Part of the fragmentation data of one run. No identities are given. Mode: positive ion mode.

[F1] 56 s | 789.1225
91.050 2%,
95.048 2%,
107.051 1%,
119.046 2%,
151.075 42%,
152.057 5%,
152.076 4%,
166.086 2%,
168.102 15%,
284.097 3%,
446.263 2%,
475.992 1%,
504.264 2%,
505.292 2%,
540.001 3%,
622.028 100%,
623.028 14%,
624.032 2%

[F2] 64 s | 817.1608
152.056 100%,
163.042 11%,
166.079 8%,
176.989 7%,
216.083 7%,
227.065 30%,
379.053 8%,
380.254 7%,
408.284 7%,
411.077 10%,
426.018 7%,
489.049 9%,
515.945 8%,
540.044 7%,
570.291 7%,
609.121 7%,
652.084 38%,
653.078 19%

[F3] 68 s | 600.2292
103.059 13%,
120.080 100%,
129.105 12%,
137.066 24%,
145.095 11%,
150.057 19%,
166.085 80%,
167.085 15%,
179.046 14%,
198.095 19%,
243.043 12%,
280.071 13%,
287.109 14%,
300.706 14%,
329.077 14%,
376.950 12%,
436.211 13%,
453.297 11%

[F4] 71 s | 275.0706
84.042 2%,
94.038 3%,
94.073 2%,
95.023 10%,
96.026 2%,
97.028 11%,
97.065 2%,
98.033 3%,
98.982 2%,
112.051 100%,
113.052 7%,
114.056 2%,
120.082 2%,
127.092 2%,
128.101 2%,
140.087 2%,
185.101 3%,
243.128 3%

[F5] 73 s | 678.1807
116.016 21%,
167.014 18%,
174.022 15%,
177.033 79%,
192.997 22%,
203.010 25%,
211.011 16%,
236.039 71%,
237.037 19%,
264.036 16%,
321.055 33%,
339.065 100%,
531.124 50%,
585.138 26%,
586.132 22%,
622.027 16%,
660.166 19%,
660.207 18%

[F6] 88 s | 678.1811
130.048 28%,
160.018 20%,
163.039 21%,
177.034 100%,
181.076 20%,
192.995 28%,
203.061 18%,
236.037 51%,
306.078 27%,
321.054 38%,
339.065 95%,
340.073 31%,
341.074 22%,
429.097 16%,
531.127 47%,
532.139 17%,
585.138 21%,
660.161 28%

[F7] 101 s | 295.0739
86.096 5%,
88.044 5%,
95.025 12%,
97.029 18%,
97.083 5%,
110.036 15%,
112.050 62%,
112.076 5%,
113.053 11%,
120.081 8%,
135.029 37%,
136.031 7%,
136.080 5%,
140.990 5%,
152.058 100%,
153.041 8%,
153.055 8%,
166.071 7%

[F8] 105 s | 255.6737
83.059 6%,
84.081 16%,
86.097 4%,
93.044 8%,
95.060 5%,
110.071 100%,
111.074 11%,
112.088 3%,
141.101 4%,
152.141 6%,
156.077 51%,
157.079 6%,
164.082 4%,
166.062 5%,
167.077 3%,
178.132 14%,
197.168 5%,
234.129 6%

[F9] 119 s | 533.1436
96.910 11%,
111.043 12%,
116.015 13%,
118.014 8%,
135.042 17%,
137.059 12%,
144.012 17%,
145.029 10%,
149.025 8%,
162.022 46%,
163.038 100%,
164.041 22%,
179.048 55%,
179.091 17%,
216.098 10%,
226.090 9%,
272.147 9%,
428.036 9%

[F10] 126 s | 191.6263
81.045 2%,
82.052 2%,
83.060 6%,
85.064 2%,
85.084 1%,
86.096 4%,
90.050 1%,
93.045 18%,
94.048 3%,
95.060 3%,
105.033 14%,
110.072 100%,
111.073 5%,
122.074 2%,
134.061 2%,
156.077 10%,
161.103 1%,
178.131 3%

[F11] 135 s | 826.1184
146.059 3%,
188.071 38%,
189.074 4%,
205.097 19%,
206.100 3%,
227.079 1%,
477.989 1%,
540.006 2%,
622.029 100%,
623.031 13%,
624.032 3%

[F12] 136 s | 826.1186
132.081 1%,
146.059 3%,
159.090 1%,
188.071 43%,
189.074 5%,
205.097 15%,
206.100 2%,
227.079 2%,
540.004 4%,
622.029 100%,
623.030 14%,
624.031 2%

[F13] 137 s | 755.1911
97.030 4%,
113.036 2%,
118.064 3%,
144.081 3%,
146.059 7%,
159.089 4%,
181.047 2%,
188.071 100%,
189.073 10%,
190.073 2%,
195.010 2%,
205.097 31%,
206.101 6%,
227.068 8%,
228.065 2%,
245.078 3%,
309.033 2%,
622.024 2%

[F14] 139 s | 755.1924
97.027 9%,
113.034 4%,
118.065 3%,
142.066 2%,
144.079 5%,
146.059 14%,
147.063 2%,
159.092 4%,
188.071 100%,
188.119 3%,
189.073 16%,
205.097 37%,
206.101 7%,
227.067 8%,
245.075 3%,
439.075 3%,
551.103 3%,
622.032 6%

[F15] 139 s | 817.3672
112.050 6%,
144.087 1%,
145.086 1%,
146.062 2%,
147.073 2%,
161.056 1%,
188.071 56%,
189.073 11%,
205.097 100%,
206.099 18%,
207.077 1%,
207.103 2%,
290.055 1%,
409.186 6%,
410.192 1%,
612.110 2%

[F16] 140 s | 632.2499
97.039 7%,
112.090 12%,
121.027 8%,
144.083 8%,
156.085 10%,
188.070 100%,
189.075 21%,
205.096 62%,
243.043 13%,
261.057 30%,
279.060 12%,
332.995 9%,
402.124 10%,
431.112 9%,
447.134 50%,
447.193 8%,
448.137 20%,
449.134 13%

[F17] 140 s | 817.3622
112.050 9%,
132.080 1%,
146.060 3%,
161.062 2%,
188.071 59%,
189.073 8%,
192.069 1%,
205.097 100%,
206.100 14%,
207.100 1%,
290.056 1%,
409.071 1%,
409.185 4%,
410.198 2%,
612.119 1%

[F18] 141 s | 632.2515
147.063 9%,
188.069 100%,
189.068 10%,
205.097 30%,
245.972 7%,
261.053 28%,
262.056 7%,
262.082 8%,
279.061 14%,
316.062 9%,
320.762 8%,
335.075 7%,
402.107 8%,
430.110 20%,
447.133 43%,
448.137 17%,
492.824 9%,
523.806 8%

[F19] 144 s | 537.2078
103.913 5%,
142.069 4%,
144.081 8%,
146.064 15%,
158.081 4%,
159.089 8%,
160.076 4%,
170.067 4%,
188.072 100%,
189.072 11%,
189.105 4%,
205.096 15%,
213.066 5%,
235.069 5%,
295.060 5%,
304.993 4%,
342.072 4%,
404.129 4%

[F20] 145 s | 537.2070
91.903 2%,
130.054 2%,
132.082 2%,
133.077 2%,
142.067 3%,
143.075 2%,
144.080 4%,
146.058 19%,
159.090 5%,
160.092 3%,
170.078 2%,
188.071 100%,
189.074 21%,
190.078 2%,
205.096 18%,
206.101 4%,
207.017 2%,
243.041 2%

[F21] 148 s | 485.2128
98.017 3%,
117.053 3%,
118.067 2%,
143.099 4%,
144.081 7%,
146.059 17%,
147.067 3%,
152.057 3%,
159.088 5%,
170.063 5%,
188.070 100%,
189.071 14%,
205.095 21%,
243.043 3%,
279.093 3%,
359.250 3%,
413.916 3%,
449.222 3%

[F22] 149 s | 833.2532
144.085 3%,
146.061 4%,
170.062 3%,
188.071 100%,
189.073 8%,
191.065 2%,
205.097 66%,
206.100 8%,
207.098 3%,
228.092 2%,
243.058 3%,
247.109 3%,
341.021 2%,
357.019 2%,
437.021 4%,
447.130 11%,
450.803 2%,
490.039 3%

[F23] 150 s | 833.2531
126.093 5%,
146.057 7%,
160.091 5%,
181.875 4%,
188.071 94%,
189.074 11%,
190.075 10%,
205.097 100%,
206.105 16%,
227.078 9%,
243.053 5%,
366.020 5%,
409.209 6%,
425.136 4%,
447.040 5%,
474.074 4%,
481.236 4%,
544.058 4%

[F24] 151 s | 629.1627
118.060 9%,
132.081 8%,
146.058 23%,
147.062 16%,
188.070 100%,
189.079 10%,
205.096 54%,
206.126 8%,
232.139 8%,
242.077 8%,
246.053 8%,
262.056 10%,
270.037 9%,
303.060 8%,
309.933 8%,
402.005 7%,
447.128 19%,
468.779 9%

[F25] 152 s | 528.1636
110.068 4%,
130.073 3%,
132.080 4%,
146.060 15%,
147.065 3%,
152.063 5%,
156.037 3%,
159.091 11%,
188.071 100%,
189.072 19%,
205.097 19%,
206.103 5%,
227.085 4%,
243.042 5%,
261.054 3%,
307.160 4%,
345.035 3%,
430.106 5%

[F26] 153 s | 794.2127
97.030 9%,
135.031 6%,
139.045 2%,
152.057 100%,
153.058 14%,
154.059 2%,
156.080 2%,
181.054 2%,
188.067 3%,
211.058 4%,
227.064 3%,
284.094 2%,
309.032 2%,
323.087 3%,
590.122 20%,
591.125 8%,
592.132 4%,
592.474 2%

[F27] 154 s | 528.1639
85.062 5%,
132.083 3%,
144.040 3%,
144.080 4%,
146.059 23%,
147.061 5%,
159.091 3%,
188.070 100%,
188.116 4%,
189.074 11%,
205.098 35%,
205.775 3%,
206.101 4%,
222.036 4%,
260.074 4%,
261.067 4%,
271.074 4%,
367.155 4%

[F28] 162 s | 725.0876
87.045 10%,
104.068 22%,
105.069 9%,
136.060 7%,
284.051 8%,
287.102 7%,
324.021 11%,
342.061 8%,
345.970 7%,
425.173 7%,
498.015 7%,
516.216 9%,
552.012 8%,
622.025 100%,
623.029 15%,
624.029 7%,
644.003 12%,
707.366 9%

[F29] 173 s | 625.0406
289.943 2%,
329.958 2%,
331.952 3%,
351.960 2%,
393.969 5%,
395.966 2%,
413.979 3%,
415.973 3%,
455.986 3%,
475.993 4%,
477.988 8%,
478.988 3%,
540.006 17%,
541.009 6%,
558.014 6%,
559.017 2%,
622.028 100%,
623.031 38%

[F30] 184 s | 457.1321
124.029 9%,
147.008 12%,
163.045 10%,
184.045 9%,
194.089 11%,
218.982 10%,
225.033 14%,
230.999 9%,
231.979 15%,
267.137 10%,
317.072 9%,
326.654 11%,
327.049 9%,
329.034 11%,
332.143 10%,
440.457 10%,
455.209 10%,
457.131 100%

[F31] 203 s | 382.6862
84.082 16%,
96.048 22%,
98.060 18%,
102.058 19%,
116.074 22%,
126.054 27%,
129.102 45%,
138.054 100%,
144.065 32%,
186.075 28%,
195.112 56%,
196.111 14%,
200.135 12%,
203.066 11%,
240.139 18%,
258.146 17%,
289.181 21%,
331.221 11%

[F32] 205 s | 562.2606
127.055 5%,
141.094 5%,
157.095 5%,
162.031 6%,
163.036 13%,
164.044 9%,
180.088 100%,
181.091 11%,
215.073 5%,
234.112 6%,
242.151 5%,
249.016 7%,
250.150 5%,
251.139 16%,
312.131 7%,
348.223 5%,
391.258 6%,
439.227 6%

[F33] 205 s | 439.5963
84.088 5%,
97.029 19%,
98.029 4%,
99.050 5%,
111.006 5%,
112.050 100%,
113.051 8%,
119.036 5%,
126.102 4%,
129.101 6%,
136.062 56%,
137.067 8%,
177.030 5%,
178.072 5%,
232.086 4%,
250.096 7%,
306.052 7%,
420.077 5%

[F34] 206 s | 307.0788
84.083 9%,
110.034 16%,
111.041 5%,
115.077 5%,
119.035 12%,
129.102 7%,
130.107 5%,
135.029 57%,
136.033 6%,
136.062 100%,
137.062 11%,
150.076 6%,
152.056 91%,
153.040 16%,
165.079 6%,
169.099 5%,
170.099 5%,
286.204 5%

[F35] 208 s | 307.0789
86.033 4%,
97.029 10%,
100.073 3%,
107.036 5%,
110.034 11%,
110.071 4%,
119.036 10%,
129.103 5%,
134.050 4%,
135.029 42%,
136.033 6%,
136.062 81%,
137.061 4%,
152.056 100%,
153.040 16%,
153.058 17%,
214.066 4%,
283.700 4%

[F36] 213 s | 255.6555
83.058 7%,
93.042 7%,
95.057 8%,
110.072 100%,
111.075 6%,
115.104 6%,
119.053 5%,
124.989 7%,
129.101 38%,
135.041 5%,
136.076 7%,
156.077 39%,
157.079 11%,
163.040 5%,
166.058 5%,
193.167 5%,
210.107 5%,
237.137 5%

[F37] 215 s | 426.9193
83.059 12%,
110.071 100%,
129.100 39%,
147.044 21%,
152.053 11%,
155.092 25%,
184.096 13%,
197.160 12%,
207.161 17%,
225.169 18%,
249.094 15%,
306.702 16%,
307.673 12%,
315.215 23%,
342.221 12%,
350.733 15%,
351.738 12%,
361.204 16%

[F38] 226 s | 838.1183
144.081 20%,
145.083 3%,
173.108 1%,
217.097 40%,
218.101 4%,
485.126 2%,
540.004 2%,
541.026 1%,
558.015 1%,
621.880 1%,
622.027 100%,
622.184 1%,
623.030 17%,
624.030 4%

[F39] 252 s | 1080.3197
135.045 1%,
145.028 2%,
163.039 100%,
164.043 10%,
165.042 2%,
355.102 37%,
356.105 7%,
374.077 1%,
377.083 4%,
551.124 1%,
551.630 1%,
585.106 1%,
747.148 2%

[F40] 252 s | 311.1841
84.082 30%,
86.101 8%,
91.051 6%,
98.060 7%,
101.116 7%,
109.073 7%,
112.091 9%,
115.087 8%,
119.054 7%,
120.080 100%,
129.102 37%,
130.091 11%,
130.108 12%,
163.037 7%,
185.107 9%,
213.133 7%,
233.160 8%,
262.138 21%

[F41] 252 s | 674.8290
129.102 10%,
136.076 15%,
143.120 11%,
145.027 8%,
150.060 11%,
163.040 15%,
175.116 8%,
177.055 100%,
178.057 9%,
201.124 8%,
202.084 11%,
233.091 16%,
242.110 6%,
260.131 7%,
278.112 8%,
323.160 47%,
354.215 6%,
480.170 6%

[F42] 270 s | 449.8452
107.050 3%,
109.028 2%,
129.101 1%,
136.074 1%,
149.023 23%,
150.027 2%,
153.018 3%,
183.115 2%,
215.071 41%,
216.073 5%,
227.069 1%,
243.066 100%,
244.069 13%,
245.071 2%,
271.060 46%,
272.064 6%,
289.069 3%

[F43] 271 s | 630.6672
84.083 19%,
129.102 36%,
183.148 60%,
187.144 63%,
208.106 17%,
209.095 25%,
215.136 27%,
226.120 21%,
286.186 23%,
338.178 18%,
371.239 20%,
425.213 20%,
469.243 19%,
486.267 26%,
496.270 19%,
496.766 17%,
539.258 39%,
630.666 100%

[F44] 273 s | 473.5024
84.079 28%,
86.094 42%,
112.088 21%,
127.049 18%,
129.101 37%,
136.076 25%,
142.121 18%,
173.128 20%,
175.119 23%,
183.147 19%,
185.045 20%,
187.142 63%,
222.111 100%,
223.118 18%,
227.109 19%,
253.168 22%,
311.052 19%,
337.049 24%

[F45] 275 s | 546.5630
119.049 26%,
121.028 27%,
129.102 100%,
136.075 31%,
140.085 24%,
147.045 37%,
159.091 23%,
166.061 22%,
169.136 20%,
173.130 29%,
197.164 25%,
200.137 24%,
213.090 28%,
226.116 21%,
226.157 42%,
270.160 21%,
293.100 33%,
355.199 22%

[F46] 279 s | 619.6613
110.071 32%,
183.150 37%,
187.144 19%,
211.144 19%,
331.954 17%,
346.712 28%,
347.214 20%,
393.971 23%,
425.213 48%,
446.734 86%,
447.236 37%,
455.988 22%,
470.271 27%,
475.992 19%,
477.988 34%,
540.006 100%,
558.016 37%,
583.352 17%

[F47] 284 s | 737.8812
120.079 9%,
129.101 6%,
133.061 4%,
171.113 6%,
186.124 5%,
199.109 7%,
213.088 10%,
217.133 11%,
230.113 100%,
231.117 11%,
245.127 9%,
271.059 5%,
287.171 5%,
415.189 5%,
457.279 4%,
566.791 5%,
684.400 4%,
737.880 33%

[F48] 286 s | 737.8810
120.079 19%,
129.101 16%,
171.077 7%,
171.112 9%,
199.108 14%,
213.087 16%,
217.132 11%,
230.115 100%,
231.119 13%,
245.127 14%,
271.060 13%,
302.155 7%,
346.176 10%,
356.229 8%,
415.190 9%,
609.329 9%,
664.336 7%,
737.883 36%

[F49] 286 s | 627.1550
110.073 8%,
127.038 5%,
129.101 12%,
131.052 6%,
136.076 11%,
145.061 8%,
147.045 6%,
173.127 6%,
185.091 6%,
197.124 6%,
216.093 7%,
243.147 6%,
271.061 8%,
285.032 7%,
303.049 100%,
304.051 21%,
624.039 12%,
625.034 6%

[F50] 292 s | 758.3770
175.119 21%,
183.150 23%,
199.107 46%,
211.144 34%,
227.103 100%,
228.104 17%,
271.060 19%,
287.056 50%,
326.171 51%,
340.186 46%,
368.230 18%,
385.255 21%,
439.254 23%,
556.320 36%,
671.341 18%,
701.832 52%,
702.332 36%,
758.376 83%

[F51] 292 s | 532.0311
84.081 50%,
110.069 27%,
120.080 31%,
129.102 100%,
136.076 74%,
147.043 34%,
167.082 23%,
169.133 45%,
197.127 29%,
199.107 46%,
216.132 22%,
222.106 23%,
227.102 38%,
237.129 32%,
259.093 22%,
268.176 31%,
303.218 24%,
498.335 33%

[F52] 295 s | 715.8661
129.065 15%,
129.099 14%,
144.073 25%,
157.131 100%,
172.069 53%,
183.146 17%,
185.125 46%,
213.082 14%,
226.078 21%,
243.104 36%,
299.168 14%,
311.167 17%,
313.146 20%,
314.140 21%,
356.186 21%,
379.190 19%,
508.228 14%,
677.359 16%

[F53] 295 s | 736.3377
86.095 20%,
120.078 28%,
129.098 17%,
136.073 68%,
183.110 17%,
201.120 91%,
228.131 32%,
229.114 35%,
230.075 33%,
233.160 100%,
249.066 16%,
261.155 74%,
345.219 22%,
363.107 29%,
476.189 27%,
555.352 52%,
726.413 26%,
736.342 28%

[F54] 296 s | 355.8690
84.078 52%,
111.091 16%,
112.073 9%,
113.070 26%,
120.056 10%,
129.099 100%,
136.072 50%,
139.083 11%,
163.035 9%,
181.098 10%,
186.122 15%,
209.093 9%,
224.118 9%,
225.157 9%,
226.113 12%,
270.174 12%,
292.156 10%,
302.148 9%

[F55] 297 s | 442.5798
84.083 2%,
110.071 2%,
119.047 9%,
120.079 2%,
129.100 15%,
136.074 10%,
139.083 2%,
147.042 34%,
148.044 5%,
171.110 3%,
213.085 2%,
233.160 3%,
235.140 3%,
271.056 100%,
272.059 16%,
273.058 2%,
433.104 4%,
434.106 2%

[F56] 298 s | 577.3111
84.079 17%,
120.078 19%,
129.100 100%,
130.047 23%,
147.073 29%,
183.146 24%,
185.161 44%,
187.104 30%,
207.109 21%,
215.098 16%,
276.166 24%,
326.166 28%,
358.165 25%,
456.275 15%,
491.252 15%,
502.287 15%,
570.312 67%,
571.316 22%

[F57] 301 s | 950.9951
177.052 15%,
215.099 17%,
268.125 29%,
271.056 67%,
286.136 40%,
289.067 13%,
301.066 100%,
302.071 15%,
369.172 16%,
387.181 23%,
433.106 25%,
452.207 29%,
463.113 17%,
470.217 47%,
583.301 21%,
755.207 28%,
917.253 26%,
950.992 81%

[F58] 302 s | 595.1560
86.095 33%,
120.079 55%,
129.101 72%,
183.147 31%,
195.076 36%,
197.124 32%,
201.123 30%,
209.089 41%,
226.115 41%,
271.057 92%,
376.189 32%,
425.210 36%,
450.259 36%,
486.248 100%,
486.749 51%,
539.250 79%,
543.290 38%,
590.545 30%

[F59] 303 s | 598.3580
86.095 15%,
115.083 11%,
120.080 22%,
129.099 29%,
136.072 19%,
141.103 10%,
169.096 16%,
175.118 11%,
183.146 13%,
185.092 11%,
249.111 100%,
250.115 21%,
271.058 26%,
486.254 12%,
486.755 13%,
539.248 10%,
595.056 11%,
598.357 13%

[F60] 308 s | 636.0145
84.083 19%,
120.080 60%,
129.102 100%,
130.051 40%,
130.107 20%,
147.077 36%,
183.148 46%,
185.166 19%,
200.141 25%,
201.124 41%,
263.175 25%,
276.166 31%,
298.111 22%,
315.139 19%,
326.170 35%,
356.191 18%,
373.202 21%,
570.321 21%

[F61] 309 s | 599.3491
86.098 13%,
110.072 19%,
129.104 26%,
136.076 10%,
173.128 56%,
186.124 8%,
187.109 100%,
188.108 17%,
201.126 26%,
209.100 8%,
227.115 9%,
259.108 8%,
287.099 13%,
299.212 10%,
340.171 10%,
372.190 9%,
412.298 9%,
489.257 8%

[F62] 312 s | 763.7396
110.072 11%,
129.104 18%,
136.076 37%,
201.123 15%,
346.713 15%,
446.734 100%,
447.233 42%,
447.737 20%,
470.269 16%,
489.281 19%,
489.779 11%,
503.276 30%,
503.774 12%,
559.816 14%,
583.351 12%,
610.841 14%,
695.698 10%,
763.733 11%

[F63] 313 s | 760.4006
129.102 47%,
136.074 83%,
163.039 27%,
201.124 65%,
229.116 27%,
271.061 30%,
301.068 21%,
410.736 21%,
446.732 100%,
447.233 39%,
470.269 25%,
489.272 27%,
503.275 33%,
757.398 74%,
757.741 52%,
758.069 53%,
758.410 37%,
758.741 23%

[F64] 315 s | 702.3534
129.101 42%,
130.048 21%,
147.074 44%,
183.146 80%,
185.053 27%,
202.081 21%,
211.141 32%,
230.074 93%,
233.125 19%,
246.140 23%,
276.165 29%,
310.099 19%,
326.166 100%,
327.125 37%,
327.169 23%,
555.232 18%,
587.818 46%,
588.318 37%

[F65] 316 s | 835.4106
120.079 71%,
129.099 51%,
173.127 100%,
175.118 45%,
186.084 67%,
201.123 83%,
243.131 71%,
249.120 68%,
276.130 59%,
277.116 55%,
288.197 43%,
347.166 61%,
446.219 40%,
704.311 39%,
763.356 47%,
763.862 54%,
764.362 46%,
835.404 84%

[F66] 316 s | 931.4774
120.079 22%,
129.098 18%,
147.040 23%,
177.053 11%,
212.098 20%,
217.130 11%,
245.131 15%,
271.055 32%,
272.060 15%,
299.130 25%,
301.065 15%,
616.322 31%,
617.328 16%,
772.381 11%,
821.909 19%,
822.413 19%,
857.445 11%,
931.479 100%

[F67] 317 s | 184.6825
78.043 7%,
84.078 16%,
95.048 12%,
95.080 6%,
97.087 6%,
98.094 6%,
98.987 5%,
100.111 100%,
101.111 8%,
107.057 8%,
111.072 9%,
126.124 34%,
127.134 11%,
128.059 6%,
130.015 5%,
139.027 5%,
143.121 6%,
148.029 8%

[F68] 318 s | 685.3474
86.097 11%,
129.102 7%,
136.074 43%,
147.043 7%,
147.075 7%,
182.078 6%,
199.179 10%,
200.099 10%,
200.136 8%,
227.173 7%,
233.090 20%,
250.116 16%,
261.085 13%,
278.111 100%,
279.115 17%,
346.173 9%,
391.193 34%,
392.197 8%

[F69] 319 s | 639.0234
120.080 8%,
129.101 36%,
130.048 8%,
147.074 8%,
157.131 18%,
185.126 17%,
187.106 8%,
200.139 7%,
222.110 100%,
223.113 18%,
276.167 8%,
293.183 84%,
294.186 11%,
456.245 73%,
457.241 38%,
458.239 8%,
474.254 57%,
475.258 21%

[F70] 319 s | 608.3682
86.096 16%,
87.099 8%,
110.071 18%,
147.042 23%,
156.075 100%,
157.078 7%,
199.145 13%,
227.138 72%,
228.139 11%,
251.149 9%,
269.159 54%,
270.161 12%,
293.098 11%,
312.224 15%,
340.219 49%,
341.225 15%,
382.243 9%,
608.369 44%

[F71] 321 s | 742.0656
86.098 12%,
129.102 12%,
169.135 9%,
173.092 8%,
183.148 8%,
185.092 11%,
186.125 15%,
187.107 7%,
197.129 15%,
211.144 13%,
254.158 14%,
300.118 16%,
425.236 10%,
454.192 8%,
472.284 100%,
473.290 24%,
704.372 11%,
742.062 14%

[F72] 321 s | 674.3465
129.102 66%,
136.075 100%,
141.103 56%,
147.074 77%,
169.095 49%,
183.113 41%,
200.102 88%,
211.104 61%,
233.126 63%,
249.157 58%,
260.157 72%,
261.121 51%,
271.184 44%,
332.164 45%,
344.154 56%,
415.194 88%,
433.205 57%,
528.278 68%

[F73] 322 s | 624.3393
120.081 8%,
129.101 7%,
136.076 5%,
166.086 18%,
183.148 4%,
185.164 9%,
187.107 7%,
199.106 3%,
207.112 4%,
253.117 16%,
326.171 9%,
393.970 4%,
448.245 4%,
477.991 7%,
540.005 15%,
558.017 6%,
570.324 7%,
622.028 100%

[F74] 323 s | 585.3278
86.098 29%,
110.068 33%,
116.068 22%,
129.064 35%,
129.103 100%,
136.075 41%,
143.079 22%,
171.077 27%,
171.110 25%,
173.056 22%,
183.115 27%,
185.163 27%,
189.088 33%,
190.089 22%,
201.123 41%,
202.126 22%,
217.081 30%,
231.113 25%

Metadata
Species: Solanum tuberosum
MS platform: maXis Impact
Treatment: Steamed
Method: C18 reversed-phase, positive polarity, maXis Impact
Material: potato tuber
Flesh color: Red
Strain: All Red
Dataset: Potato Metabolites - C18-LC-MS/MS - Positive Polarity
